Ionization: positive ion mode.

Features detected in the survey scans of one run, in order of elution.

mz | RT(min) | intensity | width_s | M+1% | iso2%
270.293 | 16.07 | 9.1e0 | 8 | - | -
283.284 | 16.07 | 6.7e0 | 5 | - | -
199.194 | 16.07 | 6.1e0 | 6 | - | -
219.195 | 16.07 | 5.1e0 | 12 | - | -
279.241 | 16.07 | 4.1e0 | 7 | - | -
102.096 | 16.09 | 2.6e1 | 18 | - | -
108.915 | 16.09 | 1.2e1 | 21 | - | -
112.097 | 16.09 | 7.1e0 | 12 | - | -
716.229 | 16.09 | 5.1e0 | 12 | - | -
100.970 | 16.09 | 4.2e0 | 8 | - | -
182.201 | 16.09 | 3.0e0 | 7 | - | -
536.189 | 16.10 | 2.5e1 | 11 | - | -
124.096 | 16.10 | 8.1e0 | 14 | - | -
211.182 | 16.10 | 3.0e0 | 6 | - | -
203.988 | 16.10 | 2.0e0 | 7 | - | -
182.974 | 16.12 | 1.7e1 | 13 | - | -
112.023 | 16.12 | 1.4e1 | 7 | - | -
610.224 | 16.12 | 1.1e1 | 6 | - | -
308.288 | 16.12 | 5.1e0 | 7 | - | -
136.030 | 16.14 | 9.1e0 | 13 | - | -
120.064 | 16.14 | 5.1e0 | 9 | - | -
123.067 | 16.14 | 3.0e0 | 7 | - | -
141.002 | 16.15 | 1.2e1 | 9 | - | -
468.419 | 16.15 | 7.1e0 | 9 | - | -
503.368 | 16.15 | 5.1e0 | 8 | - | -
103.092 | 16.15 | 4.4e0 | 7 | - | -
440.389 | 16.17 | 1.3e1 | 5 | - | -
101.974 | 16.17 | 1.0e1 | 5 | - | -
612.208 | 16.17 | 9.1e0 | 7 | - | -
408.378 | 16.17 | 5.1e0 | 4 | - | -
224.014 | 16.17 | 5.1e0 | 5 | - | -
108.522 | 16.17 | 4.1e0 | 15 | - | -
143.972 | 16.19 | 2.2e1 | 26 | - | -
537.201 | 16.19 | 1.2e1 | 7 | - | -
207.178 | 16.19 | 6.1e0 | 7 | - | -
236.175 | 16.21 | 1.0e1 | 11 | - | -
154.974 | 16.21 | 3.0e0 | 7 | - | -
153.135 | 16.22 | 5.1e0 | 7 | - | -
531.404 | 16.22 | 4.1e0 | 7 | - | -
215.185 | 16.22 | 3.0e0 | 7 | - | -
145.965 | 16.24 | 1.2e1 | 6 | - | -
421.385 | 16.24 | 3.0e0 | 7 | - | -
184.997 | 16.26 | 1.1e1 | 8 | - | -
139.997 | 16.26 | 5.1e0 | 5 | - | -
526.464 | 16.27 | 1.2e1 | 8 | - | -
291.266 | 16.27 | 6.1e0 | 7 | - | -
122.094 | 16.27 | 5.1e0 | 10 | - | -
352.331 | 16.29 | 1.0e1 | 13 | - | -
380.360 | 16.29 | 3.0e0 | 8 | - | -
138.986 | 16.31 | 1.3e1 | 9 | - | -
371.123 | 16.32 | 1.3e1 | 7 | - | -
528.454 | 16.32 | 7.1e0 | 11 | - | -
112.094 | 16.32 | 7.1e0 | 8 | - | -
573.433 | 16.32 | 2.0e0 | 7 | - | -
228.208 | 16.34 | 1.6e1 | 11 | - | -
440.389 | 16.34 | 9.1e0 | 7 | - | -
101.976 | 16.36 | 8.1e0 | 6 | - | -
112.025 | 16.36 | 3.0e0 | 7 | - | -
136.032 | 16.38 | 1.1e1 | 6 | - | -
482.431 | 16.38 | 1.0e1 | 9 | - | -
100.976 | 16.38 | 3.0e0 | 9 | - | -
282.294 | 16.39 | 1.3e1 | 8 | - | -
141.000 | 16.39 | 1.1e1 | 7 | - | -
339.368 | 16.39 | 1.1e1 | 9 | - | -
122.086 | 16.39 | 3.0e0 | 7 | - | -
142.104 | 16.41 | 1.5e1 | 11 | - | -
256.275 | 16.41 | 5.1e0 | 7 | - | -
142.993 | 16.41 | 4.1e0 | 11 | - | -
101.724 | 16.41 | 2.0e0 | 9 | - | -
102.516 | 16.43 | 3.0e0 | 7 | - | -
271.293 | 16.44 | 9.1e0 | 7 | - | -
145.959 | 16.44 | 9.1e0 | 4 | - | -
153.139 | 16.44 | 6.1e0 | 13 | - | -
184.995 | 16.44 | 6.1e0 | 10 | - | -
205.100 | 16.44 | 4.1e0 | 4 | - | -
305.290 | 16.44 | 2.0e0 | 8 | - | -
104.113 | 16.46 | 3.0e0 | 8 | - | -
142.108 | 16.48 | 1.7e1 | 27 | - | -
103.095 | 16.48 | 1.0e1 | 11 | - | -
440.390 | 16.48 | 6.1e0 | 7 | - | -
136.028 | 16.49 | 9.1e0 | 7 | - | -
279.180 | 16.49 | 7.1e0 | 9 | - | -
103.052 | 16.49 | 3.0e0 | 7 | - | -
105.962 | 16.51 | 7.5e0 | 6 | - | -
112.098 | 16.55 | 5.1e0 | 13 | - | -
182.198 | 16.55 | 3.0e0 | 11 | - | -
147.941 | 16.56 | 2.7e1 | 19 | - | -
143.970 | 16.58 | 1.2e1 | 8 | - | -
172.992 | 16.58 | 4.1e0 | 9 | - | -
144.990 | 16.60 | 2.7e1 | 6 | - | -
111.027 | 16.60 | 1.8e1 | 6 | - | -
228.214 | 16.60 | 8.1e0 | 7 | - | -
113.023 | 16.60 | 4.1e0 | 11 | - | -
149.944 | 16.63 | 1.7e1 | 10 | - | -
556.465 | 16.63 | 2.0e0 | 6 | - | -
136.029 | 16.65 | 4.1e0 | 7 | - | -
144.994 | 16.70 | 1.5e1 | 11 | - | -
130.174 | 16.70 | 2.0e0 | 6 | - | -
182.981 | 16.75 | 3.0e0 | 10 | - | -
149.035 | 16.77 | 1.1e1 | 10 | - | -
103.094 | 16.80 | 6.1e0 | 8 | - | -
170.108 | 16.82 | 7.1e0 | 9 | - | -
234.989 | 16.82 | 3.0e0 | 10 | - | -
149.940 | 16.85 | 1.8e1 | 6 | - | -
142.105 | 16.85 | 1.3e1 | 7 | - | -
100.116 | 16.85 | 2.0e0 | 10 | - | -
100.514 | 16.87 | 6.6e0 | 7 | - | -
103.084 | 16.89 | 4.1e0 | 4 | - | -
105.961 | 16.94 | 6.6e0 | 12 | - | -
143.972 | 16.94 | 4.1e0 | 21 | - | -
111.021 | 16.94 | 3.0e0 | 9 | - | -
124.093 | 16.97 | 8.1e0 | 10 | - | -
102.080 | 17.04 | 9.9e0 | 9 | - | -
391.313 | 17.04 | 8.1e0 | 12 | - | -
539.202 | 17.07 | 1.6e1 | 4 | - | -
108.086 | 17.07 | 3.0e0 | 7 | - | -
111.027 | 17.09 | 3.0e0 | 8 | - | -
171.157 | 17.11 | 6.1e0 | 5 | - | -
147.941 | 17.12 | 2.7e1 | 21 | - | -
440.379 | 17.14 | 3.0e0 | 8 | - | -
144.993 | 17.17 | 2.3e1 | 17 | - | -
112.102 | 17.17 | 2.0e0 | 8 | - | -
102.097 | 17.19 | 2.4e1 | 6 | - | -
146.989 | 17.24 | 1.4e1 | 9 | - | -
271.284 | 17.24 | 2.0e0 | 10 | - | -
120.067 | 17.33 | 2.0e0 | 8 | - | -
236.974 | 17.36 | 1.0e1 | 9 | - | -
103.099 | 17.41 | 4.1e0 | 5 | - | -
147.943 | 17.43 | 2.0e1 | 13 | - | -
103.963 | 17.45 | 1.6e1 | 29 | - | -
103.137 | 17.48 | 2.0e0 | 8 | - | -
149.944 | 17.55 | 2.3e1 | 39 | - | -
103.089 | 17.58 | 8.1e0 | 7 | - | -
106.913 | 17.58 | 7.5e0 | 16 | - | -
482.438 | 17.58 | 4.1e0 | 8 | - | -
112.093 | 17.60 | 2.5e1 | 7 | - | -
144.990 | 17.60 | 1.6e1 | 7 | - | -
111.096 | 17.63 | 5.1e0 | 11 | - | -
146.989 | 17.65 | 5.1e0 | 10 | - | -
401.313 | 17.68 | 1.7e1 | 12 | - | -
313.254 | 17.68 | 1.5e1 | 5 | - | -
445.338 | 17.68 | 1.2e1 | 7 | - | -
784.239 | 17.70 | 1.8e1 | 4 | - | -
443.356 | 17.70 | 9.1e0 | 6 | - | -
108.913 | 17.72 | 6.0e0 | 6 | - | -
686.243 | 17.74 | 8.1e0 | 6 | - | -
533.393 | 17.75 | 7.6e0 | 6 | - | -
141.072 | 17.75 | 4.1e0 | 11 | - | -
236.978 | 17.79 | 2.3e1 | 7 | - | -
174.950 | 17.79 | 1.6e1 | 3 | - | -
649.676 | 17.84 | 1.5e1 | 9 | - | -
105.963 | 17.85 | 1.5e1 | 11 | - | -
196.007 | 17.89 | 2.5e1 | 11 | - | -
165.994 | 17.91 | 2.0e1 | 8 | - | -
418.815 | 17.92 | 2.1e1 | 9 | - | -
110.025 | 17.94 | 2.5e1 | 9 | - | -
230.881 | 17.94 | 1.8e1 | 8 | - | -
471.817 | 17.96 | 2.1e1 | 5 | - | -
101.946 | 17.96 | 1.2e1 | 8 | - | -
596.660 | 17.97 | 1.7e1 | 13 | - | -
127.465 | 17.97 | 1.5e1 | 12 | - | -
412.813 | 17.99 | 2.6e1 | 16 | - | -
109.978 | 17.99 | 2.6e1 | 9 | - | -
481.716 | 17.99 | 2.3e1 | 12 | - | -
476.713 | 17.99 | 2.2e1 | 5 | - | -
185.934 | 17.99 | 2.1e1 | 10 | - | -
637.650 | 17.99 | 2.0e1 | 8 | - | -
784.539 | 17.99 | 1.5e1 | 6 | - | -
421.806 | 18.01 | 2.3e1 | 8 | - | -
509.735 | 18.02 | 2.5e1 | 7 | - | -
640.630 | 18.02 | 2.3e1 | 12 | - | -
522.713 | 18.02 | 2.2e1 | 6 | - | -
707.578 | 18.02 | 1.7e1 | 9 | - | -
643.632 | 18.02 | 1.5e1 | 4 | - | -
488.726 | 18.02 | 1.4e1 | 10 | - | -
783.537 | 18.02 | 1.3e1 | 10 | - | -
587.680 | 18.02 | 1.0e1 | 7 | - | -
296.886 | 18.04 | 2.5e1 | 7 | - | -
187.977 | 18.04 | 2.5e1 | 5 | - | -
760.542 | 18.04 | 1.6e1 | 9 | - | -
163.949 | 18.04 | 1.6e1 | 13 | - | -
293.890 | 18.04 | 1.3e1 | 5 | - | -
181.938 | 18.04 | 1.2e1 | 13 | - | -
405.770 | 18.06 | 2.5e1 | 10 | - | -
326.869 | 18.06 | 1.9e1 | 14 | - | -
516.707 | 18.06 | 1.5e1 | 15 | - | -
816.528 | 18.06 | 1.3e1 | 10 | - | -
789.536 | 18.06 | 1.0e1 | 6 | - | -
187.936 | 18.08 | 2.2e1 | 6 | - | -
661.625 | 18.08 | 1.4e1 | 12 | - | -
826.497 | 18.08 | 1.0e1 | 10 | - | -
274.878 | 18.09 | 2.0e1 | 15 | - | -
720.557 | 18.09 | 1.1e1 | 9 | - | -
548.664 | 18.11 | 2.0e1 | 7 | - | -
620.617 | 18.11 | 1.9e1 | 6 | - | -
765.528 | 18.11 | 1.7e1 | 7 | - | -
110.984 | 18.11 | 1.3e1 | 8 | - | -
451.803 | 18.13 | 2.0e1 | 10 | - | -
542.673 | 18.13 | 1.6e1 | 7 | - | -
184.936 | 18.13 | 1.4e1 | 4 | - | -
